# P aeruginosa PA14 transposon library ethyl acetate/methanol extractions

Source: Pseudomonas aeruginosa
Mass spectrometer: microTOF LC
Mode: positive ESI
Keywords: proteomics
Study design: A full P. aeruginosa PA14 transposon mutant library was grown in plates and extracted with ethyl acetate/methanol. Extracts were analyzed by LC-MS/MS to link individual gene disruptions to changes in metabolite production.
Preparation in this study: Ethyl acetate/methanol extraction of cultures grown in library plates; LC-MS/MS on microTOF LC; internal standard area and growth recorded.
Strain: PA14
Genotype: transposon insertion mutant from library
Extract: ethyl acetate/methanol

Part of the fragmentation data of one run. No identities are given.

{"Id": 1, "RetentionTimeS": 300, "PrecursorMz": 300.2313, "productMz": [300.232,298.217,186.088,185.083,184.076,173.079,172.076,168.082,160.074,159.067], "rel": [100,49,6,14,21,4,12,3,3,23]}

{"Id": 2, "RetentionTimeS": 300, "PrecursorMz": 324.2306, "productMz": [324.231,210.088,200.102,198.087,185.078,184.073,173.076,172.076,160.074,159.067], "rel": [100,18,21,55,18,34,22,63,19,34]}

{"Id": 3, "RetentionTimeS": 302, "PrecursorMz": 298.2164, "productMz": [298.217,198.092,186.088,185.081,184.074,173.081,172.074,168.080,160.071,159.067], "rel": [100,3,6,19,29,2,15,6,3,26]}

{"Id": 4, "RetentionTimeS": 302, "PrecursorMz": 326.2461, "productMz": [326.247,324.230,199.084,198.089,186.089,185.078,184.076,172.072,160.077,159.066], "rel": [100,42,12,25,5,7,14,29,7,28]}

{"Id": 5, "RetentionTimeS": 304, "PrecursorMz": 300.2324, "productMz": [300.232,298.216,214.117,186.087,185.081,184.074,173.080,172.073,168.079,159.067], "rel": [100,24,1,3,4,10,4,12,1,21]}

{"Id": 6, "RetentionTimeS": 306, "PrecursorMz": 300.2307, "productMz": [300.230,298.216,198.087,186.113,186.047,185.081,184.074,172.074,169.098,159.066], "rel": [100,42,5,4,4,11,18,13,4,36]}

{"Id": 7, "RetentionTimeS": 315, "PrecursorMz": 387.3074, "productMz": [347.224,325.330,324.325,288.211,286.185,251.069,179.141,171.136,153.124,142.067], "rel": [6,20,100,8,11,6,7,15,6,8]}

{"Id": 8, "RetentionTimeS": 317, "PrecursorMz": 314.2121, "productMz": [312.195,245.101,227.086,203.051,176.069,175.060,170.103,159.070,146.053,120.042], "rel": [34,64,55,32,33,100,31,40,52,31]}

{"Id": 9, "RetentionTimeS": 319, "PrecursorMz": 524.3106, "productMz": [409.180,382.267,381.262,357.188,212.128,211.130,187.058,171.138,169.044,135.111], "rel": [7,6,100,83,7,82,7,7,12,7]}

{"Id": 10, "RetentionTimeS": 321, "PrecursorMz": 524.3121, "productMz": [507.913,381.258,373.131,357.190,318.754,293.127,264.256,211.126,209.091,187.057], "rel": [16,100,16,39,14,16,18,51,13,27]}

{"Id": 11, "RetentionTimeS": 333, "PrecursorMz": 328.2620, "productMz": [328.261,326.246,189.077,185.085,184.075,177.124,173.083,172.077,168.080,159.064], "rel": [100,44,6,19,15,6,6,20,13,14]}

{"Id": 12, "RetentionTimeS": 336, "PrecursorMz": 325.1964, "productMz": [315.179,273.137,254.198,246.093,231.051,185.080,184.075,172.070,168.080,167.073], "rel": [43,43,44,54,44,100,89,56,69,41]}

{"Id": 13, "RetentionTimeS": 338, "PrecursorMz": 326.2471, "productMz": [326.246,290.133,271.118,242.149,185.082,184.075,172.075,159.066,154.998,134.993], "rel": [100,7,8,7,33,40,16,40,6,8]}

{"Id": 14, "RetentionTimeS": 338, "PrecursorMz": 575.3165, "productMz": [483.251,407.189,379.168,363.126,362.155,282.143,255.073,234.113,233.112,175.026], "rel": [8,10,100,11,8,8,9,10,13,8]}

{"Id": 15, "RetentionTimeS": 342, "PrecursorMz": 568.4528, "productMz": [568.453,563.091,369.353,368.348,312.288,311.294,293.187,213.082,123.119,81.065], "rel": [10,5,15,100,7,52,6,6,9,6]}

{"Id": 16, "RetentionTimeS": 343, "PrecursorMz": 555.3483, "productMz": [555.341,411.301,410.276,409.288,385.212,357.188,239.162,211.132,187.055,169.048], "rel": [100,8,9,57,10,41,24,16,16,8]}

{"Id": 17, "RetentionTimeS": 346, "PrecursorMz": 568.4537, "productMz": [568.455,395.180,370.360,369.351,368.352,328.333,311.290,297.271,123.123,102.093], "rel": [22,6,9,14,100,9,43,9,10,13]}

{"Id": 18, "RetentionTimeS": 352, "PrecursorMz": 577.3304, "productMz": [480.034,408.210,407.205,381.158,380.175,379.168,261.156,233.120,149.007,104.984], "rel": [7,6,29,8,9,100,6,11,7,8]}

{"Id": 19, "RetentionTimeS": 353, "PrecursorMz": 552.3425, "productMz": [409.290,385.217,357.188,267.228,239.165,211.130,187.057,153.123,143.102,129.089], "rel": [88,22,100,17,23,55,23,19,17,13]}

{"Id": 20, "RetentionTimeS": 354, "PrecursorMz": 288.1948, "productMz": [288.191,286.184,259.182,202.081,188.066,186.052,175.061,160.095,147.069,146.060], "rel": [100,21,6,6,9,21,31,5,9,15]}

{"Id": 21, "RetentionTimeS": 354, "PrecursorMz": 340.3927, "productMz": [340.393,324.363,311.197,188.070,142.873], "rel": [100,10,8,8,6]}

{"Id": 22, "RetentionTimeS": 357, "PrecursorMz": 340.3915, "productMz": [340.393,324.367,245.154,174.053], "rel": [100,14,7,5]}

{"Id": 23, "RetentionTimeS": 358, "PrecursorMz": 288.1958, "productMz": [288.195,286.179,188.072,187.056,186.053,184.071,176.068,175.057,147.070,146.054], "rel": [100,31,17,6,22,11,9,31,5,12]}

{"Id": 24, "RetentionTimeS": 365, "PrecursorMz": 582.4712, "productMz": [582.469,435.300,394.365,386.222,369.350,368.352,312.299,311.296,266.187,239.159], "rel": [11,9,14,7,51,100,23,52,9,9]}

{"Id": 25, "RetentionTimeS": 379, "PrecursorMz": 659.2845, "productMz": [659.282,442.342,397.452,391.161,371.249,327.220,321.274,288.193,270.185,106.053], "rel": [100,6,6,4,6,6,4,5,5,5]}

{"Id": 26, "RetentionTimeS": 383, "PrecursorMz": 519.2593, "productMz": [519.258,516.265,498.448,477.273,470.502,363.172,334.187,313.202,307.113,251.169], "rel": [100,7,7,10,7,9,10,6,12,10]}

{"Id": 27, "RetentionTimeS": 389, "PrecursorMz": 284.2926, "productMz": [284.295,214.098,202.091,200.201,188.065,186.054,175.062,174.041,109.061,102.091], "rel": [100,10,5,5,7,27,13,6,6,7]}

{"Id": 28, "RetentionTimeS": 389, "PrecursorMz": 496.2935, "productMz": [496.292,494.437,453.445,442.222,429.302,423.288,380.233,240.239,231.080,219.108], "rel": [100,7,7,7,9,7,7,7,6,8]}

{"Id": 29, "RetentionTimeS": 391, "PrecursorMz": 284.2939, "productMz": [284.294,226.095,212.107,194.088,186.048,175.054,172.162,107.080,83.083,81.060], "rel": [100,27,5,5,15,10,5,5,5,5]}

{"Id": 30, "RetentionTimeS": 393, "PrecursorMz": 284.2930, "productMz": [284.294,282.162,227.093,226.096,188.065,186.054,175.058,120.055,107.047,83.052], "rel": [100,15,12,17,12,37,26,13,25,10]}
